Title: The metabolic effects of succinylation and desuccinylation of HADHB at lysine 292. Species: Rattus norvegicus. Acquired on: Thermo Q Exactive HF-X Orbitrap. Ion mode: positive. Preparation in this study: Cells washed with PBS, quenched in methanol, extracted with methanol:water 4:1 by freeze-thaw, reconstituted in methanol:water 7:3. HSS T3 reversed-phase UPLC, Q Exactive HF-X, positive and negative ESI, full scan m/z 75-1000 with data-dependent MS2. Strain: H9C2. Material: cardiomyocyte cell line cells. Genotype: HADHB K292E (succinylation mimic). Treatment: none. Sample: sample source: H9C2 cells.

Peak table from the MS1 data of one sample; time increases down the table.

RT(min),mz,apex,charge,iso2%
5.57,181.015,2.7e6,-,-
5.57,198.017,1.9e6,-,-
5.57,104.031,1.4e6,-,-
5.57,225.149,1.3e6,-,-
5.57,215.983,1.1e6,-,-
5.57,110.025,1.0e6,-,-
5.58,296.257,2.0e6,-,-
5.58,111.541,1.3e6,-,-
5.58,293.210,1.2e6,-,-
5.58,102.038,1.1e6,-,-
5.58,183.101,7.1e5,-,-
5.58,187.065,7.0e5,-,-
5.60,166.123,3.1e6,-,-
5.60,786.441,2.7e6,-,-
5.60,152.107,2.7e6,-,-
5.60,150.091,2.2e6,-,-
5.60,94.546,1.8e6,-,-
5.60,111.519,1.8e6,-,-
5.60,222.055,1.7e6,-,-
5.60,133.530,1.4e6,-,-
5.60,335.278,1.1e6,-,-
5.60,419.316,9.9e5,-,-
5.60,140.005,7.8e5,-,-
5.61,75.064,6.0e6,-,-
5.61,120.026,2.1e6,-,-
5.61,223.096,2.0e6,-,-
5.61,79.825,1.3e6,-,-
5.61,319.280,1.2e6,-,-
5.61,310.114,1.2e6,-,-
5.61,348.071,9.4e5,-,-
5.61,81.045,9.4e5,-,-
5.61,98.061,8.4e5,-,-
5.61,593.157,8.0e5,-,-
5.62,340.282,7.1e6,1,-
5.62,139.988,6.5e6,-,-
5.62,79.573,5.9e6,-,-
5.62,79.576,4.0e6,-,-
5.62,112.520,3.3e6,-,-
5.62,102.536,3.2e6,-,-
5.62,656.771,2.3e6,2,-
5.62,233.105,2.0e6,-,-
5.62,95.044,1.8e6,-,-
5.62,133.033,1.8e6,-,-
5.62,300.290,1.5e6,-,-
5.62,183.010,1.1e6,-,-
5.62,102.533,9.0e5,-,-
5.63,760.129,1.8e6,-,-
5.63,121.023,1.5e6,-,-
5.63,90.583,1.2e6,-,-
5.63,164.067,1.1e6,-,-
5.63,151.062,1.0e6,-,-
5.63,106.050,1.0e6,-,-
5.65,321.310,1.7e6,-,-
5.65,179.143,1.7e6,-,-
5.65,99.513,1.3e6,-,-
5.65,115.965,9.7e5,-,-
5.65,363.358,9.4e5,-,-
5.66,334.294,5.2e6,-,-
5.66,91.505,2.3e6,-,-
5.66,90.580,1.7e6,-,-
5.66,217.144,1.6e6,-,-
5.66,120.966,1.1e6,-,-
5.66,202.994,1.0e6,-,-
5.66,170.154,8.7e5,-,-
5.66,151.148,6.3e5,-,-
5.67,111.523,6.5e6,-,-
5.67,109.522,4.1e6,-,-
5.67,428.336,2.8e6,-,-
5.67,199.169,2.5e6,-,-
5.67,610.179,1.8e6,-,-
5.67,706.597,1.7e6,-,-
5.67,118.047,1.7e6,-,-
5.67,291.253,1.3e6,-,-
5.67,130.534,1.1e6,-,-
5.67,115.095,9.3e5,-,-
5.67,591.208,9.0e5,-,-
5.67,102.030,8.3e5,-,-
5.67,207.017,8.3e5,-,-
5.67,85.029,8.0e5,-,-
5.67,140.068,8.0e5,-,-
5.67,147.080,7.7e5,-,-
5.68,200.996,4.5e6,-,-
5.68,128.143,4.0e6,-,-
5.68,117.102,3.8e6,-,-
5.68,701.556,2.4e6,-,-
5.68,610.186,1.8e6,-,-
5.68,99.081,1.3e6,-,-
5.68,95.069,1.0e6,-,-
5.68,259.169,9.6e5,-,-
5.68,612.182,9.5e5,-,-
5.68,243.100,9.0e5,-,-
5.68,122.060,8.9e5,-,-
5.70,759.983,2.2e6,-,-
5.70,268.998,1.5e6,-,-
5.70,760.410,1.2e6,-,-
5.70,136.940,1.2e6,-,-
5.70,98.061,7.9e5,-,-
5.70,240.029,6.3e5,-,-
5.71,240.232,5.0e6,-,-
5.71,90.507,5.0e6,-,-
5.71,494.406,3.2e6,1,-
5.71,322.078,2.1e6,-,-
5.71,718.573,1.7e6,-,-
5.71,684.198,1.1e6,-,-
5.71,952.160,1.0e6,-,-
5.71,207.174,1.0e6,-,-
5.71,76.065,7.4e5,-,-
5.72,759.836,1.3e6,-,-
5.72,202.181,1.2e6,-,-
5.72,297.134,1.0e6,-,-
5.72,233.117,9.4e5,-,-
5.72,429.189,9.2e5,-,-
5.72,744.546,8.8e5,-,-
5.72,519.142,8.4e5,-,-
5.72,316.285,7.1e5,-,-
5.72,731.546,6.9e5,-,-
5.73,450.378,7.2e6,1,-
5.73,113.017,4.9e6,-,-
5.73,293.138,3.5e6,-,-
5.73,735.566,2.3e6,-,-
5.73,253.144,2.2e6,-,-
5.73,235.133,1.4e6,-,-
5.73,328.176,1.3e6,-,-
5.73,182.032,1.1e6,-,-
5.73,197.154,8.3e5,-,-
5.73,186.076,7.5e5,-,-
5.73,133.065,7.5e5,-,-
5.75,272.258,6.0e6,-,-
5.75,149.133,1.3e6,-,-
5.75,572.300,1.1e6,-,-
5.75,79.990,1.0e6,-,-
5.75,103.059,8.8e5,-,-
5.75,163.124,7.9e5,-,-
5.76,84.045,4.1e6,-,-
5.76,106.065,1.4e6,-,-
5.76,93.070,1.2e6,-,-
5.76,769.552,9.8e5,-,-
5.76,503.299,8.5e5,-,-
5.76,317.195,6.3e5,-,-
5.77,81.070,2.9e6,-,-
5.77,183.174,2.2e6,-,-
5.77,279.094,1.9e6,-,-
5.77,186.222,1.8e6,-,-
5.77,183.588,1.5e6,-,-
5.77,151.148,1.2e6,-,-
5.77,174.602,1.1e6,-,-
5.77,191.107,9.6e5,-,-
5.77,130.533,8.4e5,-,-
5.77,165.128,8.0e5,-,-
5.77,204.102,8.0e5,-,-
5.77,132.066,7.4e5,-,-
5.78,181.122,6.3e6,-,-
5.78,199.133,2.9e6,-,-
5.78,735.576,2.8e6,-,-
5.78,165.164,2.5e6,-,-
5.78,748.531,1.5e6,-,-
5.78,498.282,1.3e6,-,-
5.78,273.253,1.3e6,-,-
5.78,135.117,1.2e6,-,-
5.78,527.320,1.2e6,-,-
5.78,184.170,1.1e6,-,-
5.78,266.151,1.1e6,-,-
5.78,438.299,1.1e6,-,-
5.78,690.563,1.1e6,-,-
5.78,163.112,1.0e6,-,-
5.78,170.154,7.9e5,-,-
5.80,182.588,7.9e5,-,-
5.80,124.040,6.0e5,-,-
5.81,288.253,3.1e6,-,-
5.81,254.248,2.0e6,-,-
5.81,207.017,7.2e5,-,-
5.82,240.196,2.3e6,-,-
5.82,295.190,1.3e6,-,-
5.82,129.091,5.5e5,-,-
5.83,260.168,2.5e6,-,-
5.83,361.273,9.4e5,-,-
5.83,249.148,9.0e5,-,-
5.83,241.104,8.6e5,-,-
5.83,88.113,6.7e5,-,-
5.85,244.264,5.7e6,1,-
5.85,347.147,1.8e6,-,-
5.85,404.363,1.7e6,-,-
5.85,370.224,1.5e6,-,-
5.85,247.133,1.3e6,-,-
5.85,101.071,1.2e6,-,-
5.85,370.354,1.1e6,-,-
5.85,251.000,8.6e5,-,-
5.85,270.279,6.5e5,-,-
5.86,753.558,1.5e6,-,-
5.86,675.540,1.2e6,-,-
5.86,313.236,9.6e5,-,-
5.86,789.610,8.9e5,-,-
5.87,254.211,5.8e6,-,-
5.87,132.035,2.4e6,-,-
5.87,168.139,1.8e6,-,-
5.87,251.165,1.5e6,-,-
5.87,966.723,8.6e5,-,-
5.87,766.547,7.9e5,-,-
5.87,308.279,5.2e5,-,-
5.88,278.175,6.4e6,1,-
5.88,272.222,5.6e6,-,-
5.88,207.032,4.1e6,-,-
5.88,269.211,3.6e6,1,-
5.88,252.017,3.6e6,-,-
5.88,266.088,3.5e6,-,-
5.88,241.074,1.9e6,-,-
5.88,181.041,1.7e6,-,-
5.88,251.038,1.6e6,-,-
5.88,789.622,1.3e6,-,-
5.88,776.555,1.3e6,-,-
5.88,736.574,1.2e6,-,-
5.88,548.295,9.0e5,-,-
5.88,544.340,7.6e5,-,-
5.88,774.607,7.2e5,-,-
5.90,265.090,6.6e6,-,-
5.90,347.299,6.0e6,1,-
5.90,266.070,1.9e6,-,-
5.90,548.302,9.2e5,-,-
5.90,414.333,8.8e5,-,-
5.90,464.315,8.3e5,-,-
5.90,199.180,6.6e5,-,-
5.90,240.027,5.5e5,-,-
5.91,285.089,3.1e6,-,-
5.91,717.593,2.0e6,-,-
5.91,525.305,1.7e6,-,-
5.91,808.584,1.6e6,1,-
5.91,760.128,1.4e6,-,-
5.91,251.201,1.3e6,-,-
5.91,400.764,1.2e6,-,-
5.91,748.586,8.9e5,-,-
5.91,181.159,5.7e5,-,-
5.91,112.076,5.0e5,-,-
5.92,256.264,5.5e6,1,-
5.92,219.174,4.4e6,-,-
5.92,707.544,1.7e6,-,-
5.92,102.067,8.1e5,-,-
5.92,705.519,6.7e5,-,-
5.93,237.185,3.7e6,-,-
5.93,272.185,3.3e6,-,-
5.93,810.599,3.1e6,-,-
5.93,225.196,2.9e6,-,-
5.93,447.200,1.5e6,-,-
5.93,467.332,1.4e6,-,-
5.93,729.585,9.9e5,-,-
5.95,97.065,6.0e6,-,-
5.95,109.065,5.4e6,-,-
5.95,762.600,4.3e6,-,-
5.95,274.224,3.5e6,-,-
5.95,195.138,2.2e6,-,-
5.95,201.164,1.6e6,-,-
5.95,744.557,1.4e6,-,-
5.96,193.123,1.7e6,-,-
5.96,111.025,1.2e6,-,-
5.97,435.301,5.7e6,1,-
5.97,91.850,4.8e6,-,-
5.97,247.168,4.5e6,-,-
5.97,206.402,4.5e6,-,-
5.97,551.291,4.4e6,1,54
5.97,145.101,4.2e6,-,-
5.97,91.958,3.7e6,-,-
5.97,233.154,3.6e6,-,-
5.97,267.163,3.6e6,-,-
5.97,216.183,3.5e6,-,-
5.97,247.133,3.5e6,-,-
5.97,486.374,3.5e6,-,-
5.97,261.185,3.4e6,-,-
5.97,243.205,3.3e6,-,-
5.97,206.653,3.2e6,-,-
5.97,259.169,2.9e6,-,-
5.97,206.414,2.9e6,-,-
5.97,432.294,2.8e6,2,-
5.97,273.186,2.8e6,-,-
5.97,246.159,2.7e6,-,-
5.97,163.142,2.7e6,-,-
5.97,347.147,2.4e6,-,-
5.97,841.652,2.3e6,-,-
5.97,246.650,2.2e6,-,-
5.97,93.738,2.2e6,-,-
5.97,231.204,2.2e6,-,-
5.97,159.117,2.1e6,-,-
5.97,94.574,2.1e6,-,-
5.97,84.058,1.8e6,-,-
5.97,458.377,1.7e6,-,-
5.97,223.077,1.6e6,-,-
5.97,414.324,1.4e6,-,-
5.97,120.102,1.0e6,-,-
5.97,153.041,9.5e5,-,-
5.97,111.044,8.6e5,-,-
5.98,245.154,7.1e6,-,-
5.98,91.739,6.4e6,-,-
5.98,89.820,6.4e6,-,-
5.98,94.322,6.1e6,-,-
5.98,217.189,6.0e6,-,-
5.98,177.091,5.7e6,-,-
5.98,340.273,4.5e6,-,-
5.98,313.215,4.4e6,-,-
5.98,89.823,4.3e6,-,-
5.98,94.326,4.2e6,-,-
5.98,323.267,4.1e6,-,-
5.98,205.086,3.8e6,-,-
5.98,93.627,3.7e6,-,-
5.98,357.275,3.1e6,-,-
5.98,429.341,3.1e6,-,-
5.98,225.148,2.7e6,-,-
5.98,248.175,2.7e6,-,-
5.98,219.187,2.5e6,-,-
5.98,373.274,2.4e6,-,-
5.98,90.071,2.3e6,-,-
5.98,262.189,2.2e6,-,-
5.98,227.143,2.2e6,-,-
5.98,115.054,2.1e6,-,-
5.98,203.174,1.9e6,-,-
5.98,923.612,1.9e6,-,-
5.98,209.153,1.7e6,-,-
5.98,274.190,1.7e6,-,-
5.98,834.593,1.7e6,-,-
5.98,207.138,1.6e6,-,-
5.98,94.577,1.6e6,-,-
5.98,89.569,1.6e6,-,-
5.98,107.588,1.5e6,-,-
5.98,199.148,1.5e6,-,-
5.98,394.303,1.4e6,-,-
5.98,139.075,8.7e5,-,-
6.00,355.264,3.5e6,-,-
6.00,249.149,2.8e6,-,-
6.00,821.611,2.7e6,1,-
6.00,510.267,2.6e6,-,-
6.00,186.996,2.1e6,-,-
6.00,133.101,2.0e6,-,-
6.00,128.062,1.9e6,-,-
6.00,161.133,1.3e6,-,-
6.00,89.571,1.3e6,-,-
6.01,400.196,5.2e6,1,-
6.01,413.320,4.6e6,-,-
6.01,383.171,2.0e6,-,-
6.01,508.263,1.9e6,-,-
6.01,267.665,1.9e6,-,-
6.01,552.300,1.7e6,-,-
6.01,405.153,1.7e6,-,-
6.01,141.984,1.2e6,-,-
6.02,275.186,3.8e6,-,-
6.02,141.091,2.3e6,-,-
6.02,239.213,2.2e6,-,-
6.02,473.353,1.9e6,-,-
6.02,132.035,1.6e6,-,-
6.02,936.614,1.6e6,-,-
6.02,249.206,1.1e6,-,-
6.03,233.118,7.8e6,-,-
6.03,511.298,7.0e6,1,-
6.03,706.607,3.2e6,-,-
6.03,115.087,2.3e6,-,-
6.03,177.127,2.2e6,-,-
6.03,297.168,1.8e6,-,-
6.03,284.221,1.5e6,-,-
6.03,195.123,1.2e6,-,-
6.03,222.055,1.1e6,-,-
6.05,280.264,5.5e6,1,-
6.05,298.273,4.0e6,-,-
6.05,241.180,1.0e6,-,-
6.05,131.118,9.8e5,-,-
6.06,768.554,2.4e6,-,-
6.06,278.175,2.2e6,-,-
6.06,447.204,1.8e6,-,-
6.06,731.535,1.5e6,-,-
6.06,183.080,1.5e6,-,-
6.06,140.068,1.3e6,-,-
6.06,153.128,9.9e5,-,-
6.06,611.183,9.7e5,-,-
6.06,106.065,8.7e5,-,-
6.06,257.267,7.6e5,-,-
6.07,379.028,1.7e6,-,-
6.07,202.970,1.3e6,-,-
6.07,130.086,1.3e6,-,-
6.07,290.269,8.2e5,-,-
6.08,299.305,1.4e6,-,-
6.08,184.170,1.2e6,-,-
6.08,155.107,8.7e5,-,-
6.08,523.358,7.4e5,-,-
6.10,339.290,3.8e6,-,-
6.10,258.206,2.0e6,-,-
6.10,93.141,1.2e6,-,-
6.10,226.180,1.1e6,-,-
6.10,114.055,1.0e6,-,-
6.10,126.055,9.8e5,-,-
6.10,241.104,8.9e5,-,-
6.10,179.143,7.6e5,-,-
6.10,293.211,6.9e5,-,-
6.11,429.190,2.9e6,-,-
6.11,213.197,1.7e6,-,-
6.11,313.274,1.2e6,-,-
6.11,506.288,9.7e5,-,-
6.11,265.180,8.8e5,-,-
6.11,133.530,7.2e5,-,-
6.12,381.310,2.4e6,-,-
6.12,286.275,1.6e6,-,-
6.12,770.573,1.3e6,-,-
6.12,275.241,9.2e5,-,-
6.12,749.598,6.9e5,-,-
6.13,242.211,3.6e6,-,-
6.13,217.122,2.6e6,-,-
